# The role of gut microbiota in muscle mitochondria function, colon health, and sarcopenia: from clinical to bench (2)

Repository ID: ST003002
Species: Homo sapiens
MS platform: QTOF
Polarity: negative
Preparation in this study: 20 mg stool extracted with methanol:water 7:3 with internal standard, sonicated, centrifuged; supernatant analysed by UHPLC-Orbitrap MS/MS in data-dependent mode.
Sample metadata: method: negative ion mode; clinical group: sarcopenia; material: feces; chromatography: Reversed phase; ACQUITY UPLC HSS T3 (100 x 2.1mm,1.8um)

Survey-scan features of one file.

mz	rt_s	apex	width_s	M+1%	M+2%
93.035	182	2.7e3	3	-	-
343.923	182	2.3e3	3	-	-
268.060	182	1.3e3	3	-	-
345.920	182	2.0e3	3	-	-
182.076	182	1.8e3	3	-	-
229.098	185	2.1e3	3	-	-
159.066	185	1.8e3	3	-	-
87.046	185	5.5e4	3	3	-
109.030	186	1.4e3	4	-	-
151.040	187	6.4e3	3	8	-
107.051	187	2.2e3	3	-	-
313.878	187	2.2e3	3	-	-
303.181	187	1.6e3	3	-	-
311.881	187	2.4e3	3	-	-
250.108	191	1.3e3	2	-	-
245.012	194	1.7e3	4	-	-
236.056	194	1.3e3	3	-	-
285.171	195	8.4e3	3	12	-
321.147	195	1.4e3	3	-	-
305.070	196	4.5e3	3	13	-
269.102	199	1.6e3	3	-	-
217.108	199	1.5e3	3	-	-
367.907	200	2.4e3	3	-	-
252.051	200	1.2e3	3	-	-
207.066	200	1.4e4	3	12	-
369.904	200	2.5e3	3	-	-
280.118	201	4.3e3	3	14	-
307.085	201	2.9e3	3	-	-
222.077	201	2.8e3	4	-	-
107.051	202	1.6e4	3	7	-
313.878	202	2.5e3	3	-	-
311.881	202	2.3e3	3	-	-
139.040	202	1.7e3	3	-	-
121.029	202	1.7e3	3	-	-
377.134	203	1.9e3	3	20	-
299.149	204	3.5e3	2	15	-
181.051	210	3.9e3	3	-	-
137.061	210	1.2e3	3	-	-
232.059	211	1.9e3	8	22	-
190.051	212	1.1e4	3	10	-
146.062	212	5.4e3	3	10	-
243.124	212	3.2e3	3	-	-
209.046	213	2.0e3	9	-	-
159.066	215	3.8e3	3	-	-
119.053	216	1.6e3	24	-	-
285.171	217	6.7e3	2	13	-
207.066	219	3.6e3	3	-	-
331.930	219	1.4e3	3	-	-
323.160	220	1.4e3	3	-	-
165.056	220	3.2e3	3	-	-
145.087	220	3.1e3	22	12	-
321.145	220	2.1e3	4	17	-
283.155	222	1.3e3	3	-	-
241.108	222	2.3e3	3	-	-
206.082	226	5.1e3	3	12	-
217.003	226	2.5e3	125	-	-
173.082	226	3.9e3	3	-	-
165.056	228	2.7e3	3	-	-
209.082	232	3.0e3	3	-	-
209.949	234	1.2e3	25	-	-
165.056	236	5.7e5	3	6	-
121.066	236	6.4e4	3	5	-
331.119	236	6.2e4	2	13	2
119.051	236	2.0e4	3	7	-
325.897	236	1.5e4	3	9	86
160.842	236	8.8e3	169	-	-
162.839	236	7.5e3	171	-	-
329.891	236	3.7e3	3	12	9
250.033	236	2.8e3	3	-	-
285.004	236	1.7e3	3	-	-
432.059	236	1.5e3	3	-	-
535.128	236	1.2e3	2	-	-
197.808	237	1.2e4	128	-	-
195.811	237	1.0e4	128	-	-
106.043	237	9.2e3	3	9	-
210.041	237	5.4e3	4	10	-
199.805	237	5.1e3	169	-	-
353.100	237	4.5e3	2	19	-
455.983	237	3.5e3	3	25	56
329.102	237	3.0e3	3	19	-
164.837	237	2.7e3	9	-	-
223.014	237	1.9e3	4	-	-
187.037	237	1.6e3	4	-	-
187.007	237	1.5e3	4	-	-
368.051	238	9.4e3	4	16	5
323.161	240	3.3e3	3	21	-
98.067	240	8.4e4	3	4	-
156.072	240	6.2e4	3	7	1
112.082	240	5.6e3	3	9	-
155.065	240	2.0e3	3	-	-
316.913	240	2.0e3	3	-	-
236.093	240	1.4e3	3	-	-
97.060	241	2.5e3	3	-	-
318.910	241	2.1e3	3	-	-
146.062	244	1.7e3	4	-	-
125.874	244	1.3e3	6	-	-
204.067	245	5.8e4	3	8	1
220.061	245	1.4e4	3	10	-
158.061	245	6.3e3	4	12	-
144.045	245	6.3e3	4	10	-
128.051	245	2.7e3	4	13	-
328.931	245	2.1e3	3	14	52
174.056	245	1.6e3	4	-	-
130.066	245	1.5e3	3	-	-
423.119	245	1.5e3	3	31	-
421.103	245	1.3e3	3	43	-
236.056	245	1.2e3	4	-	-
249.051	245	2.1e3	4	-	-
349.119	245	1.5e3	4	-	-
101.061	247	4.6e4	3	4	-
335.161	248	1.9e3	6	20	-
291.126	250	1.2e3	3	-	-
138.020	254	2.1e3	4	-	-
307.166	255	2.1e3	4	18	-
101.061	256	8.8e4	3	4	-
165.041	257	2.3e3	3	-	-
289.905	257	1.7e3	3	-	-
291.902	257	1.3e3	3	-	-
259.049	257	1.3e3	3	-	-
577.133	257	1.7e3	5	31	-
225.927	257	1.2e3	37	-	-
385.168	258	1.6e3	3	20	-
635.306	259	2.4e3	3	28	-
165.072	260	2.2e4	3	7	-
121.082	260	1.4e4	3	6	-
220.098	260	3.0e3	3	-	-
307.166	262	2.3e3	2	18	-
361.128	263	9.1e3	3	17	-
450.016	263	1.4e3	3	-	-
424.124	263	1.2e3	3	-	-
157.087	264	2.9e3	19	-	-
377.080	264	1.2e3	4	24	-
235.000	265	2.0e4	3	9	7
278.990	265	2.0e4	3	11	7
174.997	265	4.7e3	3	8	-
245.139	265	3.2e3	3	-	-
150.002	265	2.0e3	3	-	-
248.979	265	1.3e3	3	-	-
187.098	265	1.1e4	3	8	-
337.176	267	4.9e3	3	15	-
261.161	267	4.0e3	3	14	-
305.150	267	2.3e3	3	-	-
351.192	267	2.0e3	5	18	-
373.153	267	1.3e3	3	-	-
487.236	268	7.4e3	3	28	7
217.003	268	2.6e3	38	-	-
235.139	269	5.4e3	3	15	-
609.327	270	1.3e3	5	35	-
121.029	270	4.2e3	3	-	-
144.045	270	1.4e3	3	-	-
375.145	272	4.0e3	3	19	-
261.161	272	2.5e3	3	14	-
337.176	272	2.5e3	3	20	-
305.150	272	1.5e3	3	-	-
255.822	273	4.6e3	38	-	-
219.846	273	6.8e3	38	-	-
209.949	273	1.4e3	35	-	-
221.843	274	3.8e3	37	-	-
389.123	274	2.5e3	3	21	-
257.819	275	4.8e3	38	-	-
349.176	275	4.1e3	6	-	-
159.102	276	5.4e3	22	9	-
271.191	276	1.8e3	3	-	-
372.040	276	1.3e3	3	-	-
91.056	277	2.0e5	3	4	-
317.150	277	1.2e4	2	16	-
135.046	277	6.9e3	3	10	-
293.079	277	4.8e3	3	17	-
453.144	277	4.5e3	3	23	32
295.886	277	2.8e3	4	8	89
220.022	277	2.5e3	4	-	-
445.095	277	1.4e3	2	-	-
369.065	277	1.3e3	3	-	-
193.004	277	1.2e3	4	-	-
293.034	277	1.2e3	5	-	-
217.048	278	1.6e3	5	-	-
153.092	279	5.3e3	3	12	-
197.082	279	5.1e3	3	11	-
357.923	279	1.4e3	2	-	-
445.189	279	1.3e3	3	-	-
359.920	279	1.3e3	3	-	-
259.816	281	1.6e3	38	-	-
389.124	281	1.2e3	3	-	-
591.318	283	1.6e4	4	26	-
283.118	283	1.9e3	5	23	-
593.334	284	1.9e5	4	28	3
589.301	284	2.1e3	6	41	-
654.312	284	2.0e3	4	34	-
549.343	284	2.0e3	4	43	-
678.308	284	1.5e3	6	35	-
656.329	284	2.2e4	3	28	5
691.300	284	5.6e3	4	32	10
61.989	284	4.2e3	10	-	-
629.309	284	3.1e3	5	35	32
243.124	284	2.9e3	3	13	-
199.098	285	6.0e3	4	10	-
155.107	285	2.1e3	4	-	-
317.150	285	3.3e3	3	18	-
686.338	286	1.3e3	6	45	-
623.343	287	9.5e3	5	35	7
382.161	288	6.7e3	3	16	-
417.157	288	2.5e3	3	22	-
453.143	288	2.0e3	3	21	33
319.166	289	4.8e4	3	12	2
355.142	289	2.1e3	3	-	-
451.128	293	1.3e3	3	28	-
289.192	294	1.2e3	3	-	-
257.166	294	1.3e3	3	-	-
349.176	295	1.4e3	4	-	-
500.144	296	8.8e3	3	24	32
437.149	297	6.5e4	3	17	25
173.049	297	1.2e3	3	-	-
234.113	297	2.4e3	3	15	-
352.057	298	1.2e5	4	10	2
215.009	298	2.7e3	4	10	-
514.894	298	2.0e3	4	-	-
512.897	298	1.7e3	3	-	-
320.084	298	5.1e3	3	13	-
415.052	298	4.5e3	4	15	-
214.001	298	1.3e3	4	-	-
451.128	299	5.9e3	3	26	33
201.113	302	2.7e3	6	-	-
661.286	305	4.3e3	3	35	9
376.103	308	4.5e3	3	17	-
313.108	308	3.8e3	3	20	-
349.084	308	1.2e3	3	-	-
305.081	309	3.2e4	3	7	3
219.845	310	7.1e3	112	-	-
115.077	311	8.0e3	3	7	-
221.843	314	4.5e3	65	-	-
199.805	316	4.8e3	158	-	-
171.103	317	2.4e3	40	-	-
407.279	317	2.1e3	3	31	-
261.016	317	1.6e3	4	-	-
188.072	318	1.5e3	3	-	-
197.808	318	9.8e3	167	-	-
127.077	319	2.7e5	3	5	-
209.079	319	3.9e3	3	14	-
285.065	319	2.7e3	3	-	-
288.040	319	2.0e3	3	-	-
353.128	319	1.6e3	2	-	-
212.054	319	1.5e3	3	-	-
146.966	319	1.5e3	384	-	-
115.077	320	2.4e3	3	-	-
207.019	321	1.4e3	4	-	-
310.024	321	1.3e3	4	-	-
149.061	321	3.7e5	3	6	-
231.063	321	2.8e3	4	-	-
321.110	321	2.6e3	3	21	-
234.038	321	2.3e3	3	-	-
311.899	321	1.4e3	4	-	-
309.901	321	1.8e3	4	-	-
307.049	321	1.3e3	4	-	-
173.118	323	7.3e3	26	10	-
255.822	326	5.8e3	128	-	-
675.302	328	8.9e3	3	33	6
251.128	328	1.4e3	3	-	-
385.168	329	2.6e3	4	22	-
259.816	330	2.0e3	113	-	-
437.149	330	8.5e4	3	17	25
500.144	330	1.9e4	3	20	26
875.303	330	1.3e3	2	-	-
522.126	330	1.2e3	3	-	-
551.140	331	1.2e3	3	-	-
174.997	331	1.8e3	3	-	-
276.160	335	2.0e3	3	-	-
215.129	337	2.1e3	3	-	-
369.174	338	1.6e3	4	-	-
170.997	338	3.7e3	4	-	-
451.128	339	1.7e3	3	24	37
257.819	342	5.9e3	135	-	-
204.100	345	2.6e4	3	12	-
195.811	345	8.4e3	166	-	-
407.279	345	2.0e3	3	28	-
227.129	346	6.1e3	3	14	-
242.176	348	4.9e3	3	15	-
645.291	349	2.2e3	3	27	-
129.092	349	1.3e3	33	-	-
360.108	351	3.3e4	3	13	3
297.113	351	2.2e4	3	15	2
333.089	351	1.0e4	3	15	27
61.989	351	5.6e3	5	-	-
485.220	351	3.6e3	4	29	-
457.953	351	1.8e3	3	22	97
421.977	351	1.7e3	3	-	-
411.105	351	3.1e3	4	18	-
589.233	351	1.5e3	3	35	-
407.279	352	3.3e3	4	24	-
405.263	352	1.3e3	3	-	-
329.232	353	2.3e3	6	18	-
517.243	357	3.2e3	2	25	-
451.128	358	5.9e3	3	23	27
301.201	359	2.5e3	3	17	-
229.144	363	1.4e4	3	9	-
185.118	363	2.2e3	44	14	-
331.139	364	1.2e3	3	-	-
187.134	365	6.7e3	30	-	-
407.279	368	5.8e3	3	21	-
287.223	368	1.8e3	3	-	-
443.256	368	1.7e3	3	29	41
161.036	370	1.5e4	3	7	-
217.003	370	3.6e3	132	-	-
243.899	372	1.6e3	28	-	-
487.236	374	1.1e4	4	22	6
459.238	375	8.3e3	3	25	-
522.233	375	3.4e3	3	27	-
253.144	375	2.2e3	3	-	-
274.144	376	1.4e3	3	-	-
551.303	376	1.7e3	11	34	-
573.239	378	3.1e3	3	31	-
421.155	378	8.3e4	3	16	23
484.150	378	2.6e4	3	16	23
843.313	378	2.2e3	2	45	65
535.146	378	2.0e3	3	28	31
506.131	378	1.4e3	3	21	24
469.226	379	1.4e4	5	-	-
222.952	383	1.4e3	132	-	-
367.157	385	3.1e3	4	23	-
471.242	386	6.0e4	4	19	4
493.223	387	1.3e3	4	29	-
487.236	390	2.5e4	3	20	5
243.899	391	2.4e3	15	-	-
143.108	394	1.8e3	29	-	-
397.204	397	1.9e3	4	24	-
457.115	398	3.3e3	3	24	34
157.054	398	2.4e3	3	-	-
435.134	398	6.1e4	3	17	24
391.143	398	3.5e3	3	24	34
470.228	400	3.4e3	5	-	-
589.234	400	1.4e3	3	-	-
497.347	401	1.8e3	3	35	-
471.241	401	3.6e4	4	19	4
255.160	401	6.0e3	3	12	-
239.060	401	5.1e3	3	22	11
223.028	401	4.4e3	3	21	10
407.279	402	1.6e3	3	28	-
467.210	403	2.2e3	5	25	-
219.978	404	2.6e3	176	-	-
201.149	405	7.0e3	32	-	-
589.234	405	2.3e3	3	35	-
199.133	407	2.2e3	46	-	-
209.949	408	6.1e3	47	-	-
227.128	411	3.6e3	3	11	-
225.926	412	2.0e3	154	-	-
407.279	413	2.6e3	4	25	-
391.284	413	1.7e3	4	34	33
335.186	414	3.2e3	4	20	-
469.226	415	3.1e4	8	19	-
531.298	419	6.8e3	3	26	7
257.175	422	6.0e3	3	15	-
383.279	423	6.4e3	3	22	-
359.235	423	2.8e3	3	20	34
59.015	423	1.7e3	5	-	-
391.284	425	3.7e3	3	29	-
451.305	425	2.4e3	3	26	-
293.175	430	1.9e3	4	16	-
267.123	432	2.1e3	3	-	-
157.123	432	2.1e3	36	-	-
389.269	433	1.3e4	3	17	4
215.165	438	7.9e3	18	11	-
245.895	438	1.5e3	44	-	-
243.899	439	4.0e3	44	-	-
213.149	440	1.7e3	42	-	-
589.234	443	4.4e3	3	-	-
573.239	445	3.1e3	3	35	-
315.253	446	5.9e3	3	15	-
391.285	447	1.1e4	3	21	4
427.261	447	2.2e3	3	28	-
589.234	448	9.1e3	3	32	6
454.203	448	2.1e3	3	26	-
500.126	450	2.0e3	3	23	27
527.146	450	1.3e3	4	34	-
389.268	450	1.5e3	3	-	-
391.285	453	1.8e4	3	17	3
427.261	453	4.1e3	3	26	35
424.245	453	1.2e3	4	34	-
61.989	454	7.1e3	6	-	-
437.240	455	5.4e3	3	24	-
846.491	455	2.3e3	3	52	-
410.220	455	1.2e3	3	-	-
471.243	455	5.1e5	7	24	5
493.223	455	5.1e3	14	26	-
943.488	456	4.7e3	4	46	20
965.470	456	4.0e3	5	48	20
556.218	456	1.9e3	16	30	-
896.493	458	1.4e3	3	47	-
424.246	459	7.3e3	3	40	9
389.269	459	2.8e4	3	18	3
449.289	459	2.1e3	4	24	13
779.543	459	1.8e3	3	48	-
557.242	460	1.9e3	3	35	-
573.238	460	1.4e3	3	39	-
157.123	462	3.6e3	3	-	-
436.336	465	2.5e3	3	43	16
383.279	467	2.2e4	3	16	2
359.235	467	9.4e3	3	17	25
59.015	467	2.5e3	5	-	-
387.253	468	5.6e3	3	22	-
438.261	468	7.7e3	3	20	-
313.238	471	1.4e3	5	22	-
